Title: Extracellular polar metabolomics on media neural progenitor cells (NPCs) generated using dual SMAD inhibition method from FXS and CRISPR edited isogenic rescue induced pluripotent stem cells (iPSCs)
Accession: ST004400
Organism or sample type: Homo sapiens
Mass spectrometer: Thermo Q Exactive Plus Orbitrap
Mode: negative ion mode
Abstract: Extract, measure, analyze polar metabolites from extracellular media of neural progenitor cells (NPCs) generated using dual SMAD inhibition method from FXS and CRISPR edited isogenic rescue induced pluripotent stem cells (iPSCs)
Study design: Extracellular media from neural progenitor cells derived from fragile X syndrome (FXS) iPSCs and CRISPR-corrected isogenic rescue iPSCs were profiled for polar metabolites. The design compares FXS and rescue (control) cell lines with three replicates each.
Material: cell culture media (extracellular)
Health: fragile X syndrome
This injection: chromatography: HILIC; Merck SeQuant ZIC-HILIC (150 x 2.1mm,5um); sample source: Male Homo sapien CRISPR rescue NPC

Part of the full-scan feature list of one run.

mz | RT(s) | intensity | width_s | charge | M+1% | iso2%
84.019 | 734 | 6.1e4 | 17 | - | - | -
219.088 | 734 | 5.9e4 | 9 | - | - | -
122.071 | 734 | 5.7e4 | 14 | - | - | -
133.051 | 735 | 4.6e5 | 9 | - | - | -
172.938 | 735 | 7.8e4 | 14 | - | - | -
190.062 | 735 | 5.9e4 | 9 | - | - | -
182.046 | 737 | 6.4e4 | 9 | - | - | -
117.045 | 737 | 5.8e4 | 19 | - | - | -
192.077 | 737 | 5.7e4 | 10 | - | - | -
114.027 | 738 | 6.4e4 | 82 | - | - | -
232.937 | 738 | 6.2e4 | 4 | - | - | -
94.992 | 739 | 4.4e5 | 19 | - | - | -
172.949 | 739 | 1.6e5 | 39 | - | - | -
133.051 | 741 | 4.2e5 | 6 | - | - | -
232.936 | 741 | 5.9e4 | 4 | - | - | -
170.081 | 744 | 7.1e4 | 72 | - | - | -
235.921 | 744 | 5.9e4 | 120 | - | - | -
172.969 | 745 | 1.7e5 | 39 | - | - | -
89.013 | 745 | 1.3e5 | 56 | - | - | -
170.046 | 745 | 7.8e4 | 29 | - | - | -
234.928 | 745 | 7.8e4 | 87 | - | - | -
232.937 | 745 | 6.5e4 | 14 | - | - | -
91.029 | 747 | 7.2e5 | 58 | - | - | -
133.051 | 747 | 4.9e5 | 7 | - | - | -
135.030 | 747 | 1.8e5 | 56 | - | - | -
161.082 | 747 | 1.2e5 | 29 | - | - | -
178.061 | 747 | 1.2e5 | 17 | - | - | -
212.094 | 747 | 1.1e5 | 77 | - | - | -
191.093 | 747 | 1.0e5 | 56 | - | - | -
158.071 | 747 | 9.1e4 | 9 | - | - | -
137.046 | 747 | 9.1e4 | 23 | - | - | -
147.030 | 747 | 9.0e4 | 7 | - | - | -
95.012 | 747 | 8.4e4 | 23 | - | - | -
98.035 | 747 | 7.9e4 | 9 | - | - | -
172.051 | 747 | 7.8e4 | 9 | - | - | -
176.082 | 747 | 7.5e4 | 6 | - | - | -
118.004 | 747 | 7.1e4 | 19 | - | - | -
79.029 | 747 | 6.6e4 | 22 | - | - | -
94.040 | 747 | 6.6e4 | 9 | - | - | -
218.068 | 747 | 6.6e4 | 26 | - | - | -
97.003 | 747 | 6.5e4 | 6 | - | - | -
153.066 | 747 | 6.4e4 | 58 | - | - | -
104.024 | 747 | 6.3e4 | 10 | - | - | -
182.046 | 747 | 6.3e4 | 9 | - | - | -
180.077 | 747 | 5.9e4 | 7 | - | - | -
212.057 | 747 | 5.8e4 | 20 | - | - | -
76.003 | 748 | 8.8e4 | 7 | - | - | -
145.091 | 748 | 7.8e4 | 10 | - | - | -
321.060 | 750 | 1.4e5 | 18 | - | - | -
219.066 | 750 | 9.7e4 | 20 | - | - | -
313.186 | 750 | 4.3e5 | 23 | - | - | -
379.031 | 750 | 1.4e5 | 22 | 1 | 18 | 22
133.050 | 751 | 4.5e5 | 4 | - | - | -
185.090 | 751 | 1.5e5 | 23 | - | - | -
146.094 | 751 | 1.1e5 | 19 | - | - | -
203.088 | 751 | 8.2e4 | 25 | - | - | -
209.009 | 751 | 6.6e4 | 12 | - | - | -
320.063 | 752 | 2.0e5 | 17 | 1 | 16 | -
255.040 | 752 | 8.7e4 | 25 | - | - | -
166.017 | 752 | 7.0e4 | 62 | - | - | -
314.190 | 752 | 6.4e4 | 22 | - | - | -
397.041 | 753 | 1.7e5 | 20 | - | - | -
94.950 | 755 | 7.3e4 | 23 | - | - | -
145.102 | 755 | 5.8e4 | 16 | - | - | -
133.051 | 757 | 4.5e5 | 9 | - | - | -
126.055 | 757 | 4.1e5 | 33 | - | - | -
176.046 | 757 | 1.1e5 | 7 | - | - | -
147.030 | 757 | 8.6e4 | 9 | - | - | -
155.035 | 757 | 6.1e4 | 6 | - | - | -
180.077 | 757 | 5.9e4 | 20 | - | - | -
163.050 | 757 | 5.9e4 | 9 | - | - | -
94.982 | 758 | 3.8e5 | 13 | - | - | -
94.983 | 758 | 1.7e5 | 7 | - | - | -
141.066 | 758 | 7.6e4 | 53 | - | - | -
173.961 | 758 | 6.2e4 | 23 | - | - | -
150.055 | 758 | 5.6e4 | 10 | - | - | -
94.991 | 760 | 4.4e5 | 6 | - | - | -
74.992 | 761 | 1.9e5 | 33 | - | - | -
172.969 | 762 | 1.5e5 | 7 | - | - | -
118.050 | 762 | 7.4e4 | 72 | - | - | -
133.051 | 764 | 4.2e5 | 9 | - | - | -
94.003 | 764 | 1.6e5 | 12 | - | - | -
172.949 | 764 | 1.6e5 | 45 | - | - | -
137.046 | 764 | 8.4e4 | 27 | - | - | -
118.003 | 764 | 7.8e4 | 7 | - | - | -
172.051 | 764 | 7.0e4 | 10 | - | - | -
104.024 | 764 | 5.7e4 | 7 | - | - | -
172.951 | 765 | 1.4e5 | 13 | - | - | -
272.883 | 765 | 1.1e5 | 33 | - | - | -
169.051 | 765 | 7.7e4 | 10 | - | - | -
218.068 | 765 | 6.2e4 | 10 | - | - | -
217.073 | 765 | 6.1e4 | 10 | - | - | -
185.046 | 765 | 6.0e4 | 25 | - | - | -
117.927 | 767 | 7.2e4 | 26 | - | - | -
114.027 | 768 | 5.7e4 | 6 | - | - | -
341.192 | 770 | 1.3e5 | 11 | 1 | 14 | -
133.050 | 771 | 4.0e5 | 9 | - | - | -
76.003 | 771 | 1.2e5 | 13 | - | - | -
84.019 | 771 | 7.4e4 | 6 | - | - | -
94.040 | 771 | 6.1e4 | 6 | - | - | -
369.052 | 771 | 5.7e4 | 45 | - | - | -
134.017 | 774 | 5.9e4 | 20 | - | - | -
94.950 | 777 | 6.7e4 | 17 | - | - | -
391.180 | 777 | 8.7e4 | 27 | - | - | -
95.012 | 778 | 8.9e4 | 52 | - | - | -
213.084 | 778 | 8.2e4 | 30 | - | - | -
124.006 | 778 | 6.9e4 | 50 | - | - | -
132.037 | 778 | 6.1e4 | 35 | - | - | -
195.086 | 780 | 4.2e5 | 33 | - | - | -
133.051 | 780 | 3.3e5 | 13 | - | - | -
132.085 | 780 | 3.0e5 | 20 | - | - | -
229.062 | 780 | 1.0e5 | 33 | - | - | -
543.295 | 780 | 7.8e4 | 19 | - | - | -
173.093 | 780 | 7.3e4 | 20 | - | - | -
173.030 | 780 | 6.5e4 | 7 | - | - | -
117.045 | 780 | 6.5e4 | 7 | - | - | -
347.216 | 781 | 3.2e5 | 17 | - | - | -
154.061 | 781 | 1.9e5 | 69 | - | - | -
178.058 | 781 | 1.6e5 | 35 | - | - | -
565.294 | 781 | 1.2e5 | 22 | 1 | 23 | -
343.064 | 781 | 6.2e4 | 68 | - | - | -
559.275 | 781 | 7.6e4 | 20 | 1 | 19 | -
521.328 | 783 | 5.0e5 | 15 | 1 | 21 | 4
485.027 | 783 | 9.0e4 | 20 | - | - | -
695.440 | 783 | 1.5e5 | 12 | 1 | 29 | 5
156.077 | 784 | 5.5e5 | 20 | - | - | -
174.101 | 784 | 2.6e5 | 22 | - | - | -
94.982 | 784 | 1.7e5 | 19 | - | - | -
384.192 | 784 | 7.3e4 | 33 | - | - | -
78.973 | 784 | 6.9e4 | 95 | - | - | -
347.070 | 786 | 1.9e5 | 26 | - | - | -
178.072 | 786 | 8.2e4 | 146 | - | - | -
169.051 | 787 | 8.8e4 | 26 | - | - | -
191.093 | 787 | 8.3e4 | 39 | - | - | -
162.030 | 787 | 8.2e4 | 35 | - | - | -
146.054 | 787 | 7.9e4 | 14 | - | - | -
172.051 | 787 | 6.7e4 | 16 | - | - | -
232.936 | 787 | 6.2e4 | 17 | - | - | -
170.046 | 787 | 5.7e4 | 13 | - | - | -
193.090 | 788 | 1.2e5 | 74 | - | - | -
173.097 | 788 | 1.0e5 | 14 | - | - | -
115.050 | 788 | 7.4e4 | 4 | - | - | -
235.953 | 790 | 5.8e4 | 13 | - | - | -
235.078 | 791 | 8.3e4 | 40 | - | - | -
172.965 | 793 | 1.5e5 | 61 | - | - | -
170.082 | 793 | 6.3e4 | 50 | - | - | -
133.051 | 794 | 5.7e5 | 9 | - | - | -
165.077 | 794 | 9.2e4 | 23 | - | - | -
199.073 | 794 | 8.9e4 | 17 | - | - | -
110.043 | 794 | 8.8e4 | 9 | - | - | -
177.041 | 794 | 7.9e4 | 45 | - | - | -
84.019 | 794 | 7.2e4 | 7 | - | - | -
153.030 | 794 | 7.1e4 | 55 | - | - | -
212.057 | 794 | 7.0e4 | 13 | - | - | -
117.045 | 794 | 6.8e4 | 7 | - | - | -
165.066 | 794 | 6.8e4 | 186 | - | - | -
180.077 | 794 | 6.5e4 | 12 | - | - | -
137.071 | 794 | 6.3e4 | 6 | - | - | -
78.973 | 794 | 6.2e4 | 130 | - | - | -
104.024 | 794 | 5.7e4 | 9 | - | - | -
94.992 | 796 | 5.9e5 | 16 | - | - | -
150.030 | 796 | 1.6e5 | 27 | - | - | -
94.003 | 796 | 1.1e5 | 9 | - | - | -
140.045 | 796 | 1.0e5 | 12 | - | - | -
146.054 | 796 | 9.3e4 | 9 | - | - | -
98.035 | 796 | 7.7e4 | 10 | - | - | -
126.030 | 796 | 6.9e4 | 7 | - | - | -
96.044 | 796 | 6.8e4 | 241 | - | - | -
126.019 | 796 | 6.6e4 | 36 | - | - | -
176.082 | 796 | 6.5e4 | 37 | - | - | -
217.072 | 796 | 6.5e4 | 24 | - | - | -
79.029 | 796 | 6.3e4 | 9 | - | - | -
76.003 | 797 | 8.5e4 | 9 | - | - | -
117.927 | 797 | 7.6e4 | 36 | - | - | -
133.050 | 798 | 4.7e5 | 6 | - | - | -
156.951 | 798 | 1.1e5 | 264 | - | - | -
94.974 | 798 | 7.0e4 | 12 | - | - | -
97.003 | 798 | 6.8e4 | 7 | - | - | -
172.950 | 800 | 1.6e5 | 26 | - | - | -
195.905 | 800 | 1.1e5 | 74 | - | - | -
110.071 | 800 | 1.0e5 | 53 | - | - | -
232.937 | 800 | 6.7e4 | 15 | - | - | -
173.961 | 800 | 6.2e4 | 7 | - | - | -
74.989 | 801 | 6.0e4 | 71 | - | - | -
133.051 | 804 | 5.0e5 | 10 | - | - | -
94.982 | 804 | 3.3e5 | 9 | - | - | -
94.003 | 804 | 1.4e5 | 9 | - | - | -
147.030 | 804 | 1.2e5 | 43 | - | - | -
89.013 | 804 | 1.1e5 | 10 | - | - | -
205.072 | 804 | 1.1e5 | 10 | - | - | -
132.019 | 804 | 9.8e4 | 9 | - | - | -
142.040 | 804 | 9.5e4 | 9 | - | - | -
185.046 | 804 | 8.1e4 | 9 | - | - | -
182.046 | 804 | 7.7e4 | 7 | - | - | -
115.029 | 804 | 7.3e4 | 7 | - | - | -
104.024 | 804 | 7.1e4 | 6 | - | - | -
212.057 | 804 | 6.4e4 | 7 | - | - | -
155.036 | 804 | 6.3e4 | 6 | - | - | -
218.068 | 806 | 7.8e4 | 7 | - | - | -
191.093 | 806 | 6.3e4 | 7 | - | - | -
